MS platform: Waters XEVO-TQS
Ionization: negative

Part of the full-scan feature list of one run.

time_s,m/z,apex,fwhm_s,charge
443,449.597,1.0e6,18,-
443,293.145,8.5e5,21,-
443,477.699,6.9e5,32,-
445,118.753,1.3e6,55,-
445,134.759,1.1e6,26,-
445,179.703,1.1e6,13,-
448,264.593,1.2e6,32,-
448,180.215,1.1e6,16,-
451,114.784,1.5e6,50,-
451,293.337,1.4e6,21,-
451,154.606,1.3e6,16,-
451,62.347,1.1e6,16,-
453,155.182,1.5e6,24,-
453,449.725,1.3e6,24,-
453,267.154,1.3e6,40,-
453,286.807,1.1e6,18,-
456,286.935,1.4e6,29,-
456,450.750,1.3e6,45,-
456,292.761,1.1e6,29,-
456,266.705,6.1e5,21,-
459,173.300,1.6e6,82,-
459,287.127,1.1e6,24,-
461,114.656,1.6e6,45,-
461,201.086,1.5e6,58,-
461,111.070,1.2e6,13,-
461,200.637,1.2e6,24,-
461,154.798,1.1e6,21,-
464,201.150,1.5e6,34,-
464,128.165,1.4e6,18,-
464,137.256,1.3e6,34,-
464,156.783,1.3e6,16,-
464,253.133,1.2e6,24,-
464,292.825,9.8e5,21,-
464,256.142,9.6e5,29,-
466,216.450,1.4e6,16,-
466,128.229,1.4e6,79,-
466,209.152,1.1e6,13,-
466,157.103,6.6e5,18,-
469,233.224,1.3e6,34,-
469,288.599,1.2e6,37,-
469,236.681,8.6e5,24,-
469,450.814,7.1e5,42,-
472,155.118,1.5e6,32,-
472,264.977,1.4e6,18,-
472,210.753,1.3e6,37,-
474,127.781,1.2e6,37,-
474,174.837,1.2e6,21,-
474,120.610,1.1e6,18,-
474,224.901,9.8e5,29,-
474,179.511,9.1e5,26,-
474,180.023,8.3e5,16,-
477,216.514,1.5e6,69,-
477,175.029,1.3e6,29,-
477,250.893,1.3e6,45,-
477,225.157,1.2e6,32,-
477,478.403,1.2e6,18,-
477,498.887,1.0e6,24,-
477,256.206,8.9e5,18,-
480,117.153,1.3e6,63,-
480,165.426,1.2e6,50,-
480,195.196,1.1e6,21,-
480,136.680,1.0e6,24,-
480,117.217,9.5e5,29,-
480,196.476,8.6e5,16,-
482,180.279,1.3e6,16,-
482,224.837,1.1e6,24,-
482,286.807,1.1e6,92,-
482,208.576,1.1e6,18,-
485,194.427,1.5e6,16,-
485,450.686,1.1e6,47,-
487,287.191,1.5e6,24,-
487,180.151,1.0e6,26,-
487,292.697,1.0e6,50,-
487,288.664,8.9e5,32,-
490,225.093,1.2e6,29,-
490,200.894,9.1e5,32,-
490,478.083,7.8e5,18,-
493,208.640,1.5e6,32,-
493,478.275,1.4e6,26,-
493,224.965,1.3e6,24,-
493,135.847,8.6e5,11,-
493,256.590,7.0e5,24,-
495,255.694,1.5e6,69,-
495,288.856,1.4e6,29,-
495,141.289,1.3e6,37,-
495,179.767,9.4e5,21,-
495,270.995,9.1e5,26,-
495,93.208,7.4e5,21,-
495,310.493,7.0e5,26,-
498,97.177,1.3e6,24,-
498,136.744,1.1e6,29,-
498,256.783,1.1e6,42,-
498,255.886,1.1e6,55,-
498,286.999,9.7e5,24,-
501,211.073,1.3e6,26,-
501,397.746,9.9e5,21,-
503,136.872,1.4e6,26,-
503,97.113,1.1e6,18,-
503,172.340,7.5e5,47,-
506,137.192,1.5e6,45,-
506,118.689,1.2e6,58,-
506,175.157,1.2e6,40,-
506,157.039,1.1e6,26,-
506,252.749,8.7e5,18,-
509,311.005,1.3e6,32,-
509,127.781,1.3e6,32,-
509,255.630,9.2e5,42,-
509,181.047,8.5e5,24,-
511,97.049,1.0e6,37,-
514,128.165,1.5e6,29,-
514,116.897,1.3e6,66,-
514,136.616,1.0e6,26,-
514,196.476,9.4e5,21,-
514,197.372,9.3e5,37,-
514,130.918,8.3e5,24,-
514,179.511,7.1e5,16,-
514,292.825,6.0e5,29,-
516,209.280,1.3e6,24,-
516,292.633,1.1e6,21,-
516,96.729,1.1e6,29,-
516,184.824,7.7e5,24,-
522,210.881,1.4e6,42,-
522,251.085,1.2e6,21,-
522,127.973,1.0e6,42,-
524,165.362,1.5e6,45,-
524,287.063,1.5e6,82,-
524,251.149,1.3e6,16,-
524,288.664,1.2e6,21,-
524,210.433,1.1e6,21,-
524,211.137,8.5e5,16,-
527,209.216,1.5e6,40,-
527,88.918,1.3e6,24,-
530,232.519,1.5e6,34,-
530,137.064,1.1e6,61,-
530,478.211,1.1e6,29,-
530,127.588,9.3e5,37,-
530,377.070,8.2e5,18,-
532,252.877,1.5e6,87,-
532,272.659,1.3e6,21,-
532,136.872,1.1e6,29,-
532,128.229,1.1e6,13,-
532,232.391,1.0e6,32,-
535,136.744,1.5e6,61,-
535,140.457,1.4e6,26,-
535,137.000,1.4e6,58,-
535,175.221,1.3e6,18,-
535,116.576,1.2e6,69,-
535,151.405,9.6e5,29,-
535,498.631,8.0e5,24,-
538,154.606,1.6e6,97,-
538,136.552,1.4e6,29,-
538,61.451,1.2e6,21,-
538,272.979,1.1e6,18,-
538,272.403,9.6e5,18,-
538,286.359,9.2e5,40,-
540,140.521,1.3e6,21,-
540,286.423,1.3e6,18,-
540,120.866,1.3e6,21,-
540,234.632,1.2e6,24,-
540,280.725,7.0e5,16,-
543,117.025,1.5e6,79,-
543,76.625,1.5e6,16,-
543,127.845,1.4e6,24,-
543,77.073,1.2e6,16,-
543,292.505,1.1e6,18,-
543,114.784,1.1e6,74,-
543,77.137,1.0e6,24,-
545,256.975,1.4e6,29,-
545,286.679,1.4e6,42,-
545,194.427,1.3e6,58,-
545,256.718,9.0e5,11,-
545,234.888,7.6e5,21,-
548,292.953,1.6e6,105,-
548,96.921,1.4e6,45,-
548,120.802,9.8e5,42,-
551,196.732,1.4e6,92,-
551,196.540,1.4e6,37,-
551,240.970,9.3e5,18,-
553,450.750,1.3e6,55,-
553,287.127,1.3e6,29,-
553,137.256,9.9e5,29,-
556,94.424,1.6e6,97,-
556,173.300,1.4e6,45,-
556,97.049,1.2e6,13,-
556,114.528,1.1e6,61,-
556,137.192,1.0e6,13,-
559,479.363,1.4e6,29,-
559,154.414,1.1e6,26,-
559,266.705,1.1e6,18,-
559,498.759,8.8e5,18,-
561,632.412,1.3e6,18,-
561,196.476,9.2e5,40,-
561,264.529,7.5e5,29,-
564,632.156,1.4e6,29,-
564,266.833,9.8e5,24,-
564,77.201,8.9e5,24,-
569,118.689,1.6e6,40,-
569,498.503,1.1e6,32,-
569,631.900,1.1e6,16,-
569,114.912,7.5e5,21,-
